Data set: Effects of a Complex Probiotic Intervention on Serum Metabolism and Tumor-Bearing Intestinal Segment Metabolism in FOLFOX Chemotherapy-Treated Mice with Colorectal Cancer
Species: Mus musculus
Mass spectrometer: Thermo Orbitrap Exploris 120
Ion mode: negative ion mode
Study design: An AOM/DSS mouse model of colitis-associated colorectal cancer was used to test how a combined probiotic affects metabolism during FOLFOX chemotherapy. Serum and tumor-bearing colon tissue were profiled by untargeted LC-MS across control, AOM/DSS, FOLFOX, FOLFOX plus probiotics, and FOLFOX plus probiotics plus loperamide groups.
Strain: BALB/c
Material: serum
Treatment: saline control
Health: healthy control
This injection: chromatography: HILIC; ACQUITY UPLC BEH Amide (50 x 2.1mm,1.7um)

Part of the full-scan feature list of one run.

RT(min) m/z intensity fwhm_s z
5.18 372.970 7.2e4 16 1
5.18 238.869 7.1e4 21 -
5.18 82.954 6.9e4 47 -
5.18 370.868 4.6e4 25 1
5.18 234.921 4.2e4 40 -
5.18 304.927 4.1e4 25 -
5.18 178.983 3.2e4 49 -
5.18 309.855 3.1e4 21 -
5.18 292.945 2.9e4 33 -
5.18 352.856 2.8e4 37 -
5.18 288.908 2.6e4 29 -
5.18 316.925 2.6e4 32 -
5.18 156.001 2.3e4 50 -
5.18 371.973 2.1e4 19 -
5.19 195.905 2.9e5 56 1
5.19 310.901 9.9e4 26 1
5.19 192.911 9.3e4 56 -
5.19 233.923 7.1e4 37 -
5.19 340.930 6.6e4 21 1
5.19 236.869 3.9e4 28 -
5.19 256.960 3.9e4 54 -
5.19 310.854 3.2e4 20 -
5.19 176.895 3.0e4 20 -
5.19 396.864 2.4e4 18 -
5.19 316.846 2.0e4 20 -
5.19 311.855 2.0e4 18 -
5.20 240.870 9.2e4 33 -
5.20 174.954 6.7e4 52 -
5.20 312.856 4.0e4 22 -
5.20 256.919 4.0e4 41 -
5.20 293.890 3.2e4 22 -
5.21 234.871 5.7e4 27 -
5.21 334.896 4.1e4 25 -
5.21 318.847 2.4e4 26 -
5.21 306.856 2.3e4 22 -
5.23 350.860 1.6e5 39 1
5.23 208.934 1.2e5 40 -
5.23 444.903 5.1e4 19 1
5.23 337.897 3.6e4 37 -
5.23 387.832 2.1e4 22 -
5.24 286.910 4.2e4 24 -
5.24 388.831 2.5e4 16 -
5.24 348.934 2.0e4 17 -
5.26 210.931 5.2e4 36 -
5.27 428.837 3.8e4 33 -
5.28 254.960 4.2e4 28 -
5.28 384.833 2.0e4 18 -
5.30 360.933 2.4e4 37 -
5.32 390.832 3.4e4 21 -
5.34 335.901 3.8e4 41 -
5.48 538.860 3.1e4 30 1
5.48 522.885 2.1e4 35 -
5.50 417.904 2.4e4 29 -
5.50 181.009 2.1e4 20 -
5.52 94.980 1.2e5 10 -
5.53 440.884 2.5e4 37 -
5.54 116.928 8.0e4 8 -
5.54 418.901 6.8e4 37 -
5.54 252.884 3.2e4 26 -
5.54 254.881 2.9e4 37 -
5.57 516.877 2.2e4 30 -
5.61 274.879 8.5e4 46 -
5.61 434.874 3.8e4 32 -
5.64 272.882 9.3e5 43 -
5.64 273.882 2.0e5 43 -
5.64 270.888 5.1e4 42 -
5.64 499.148 2.2e4 14 -
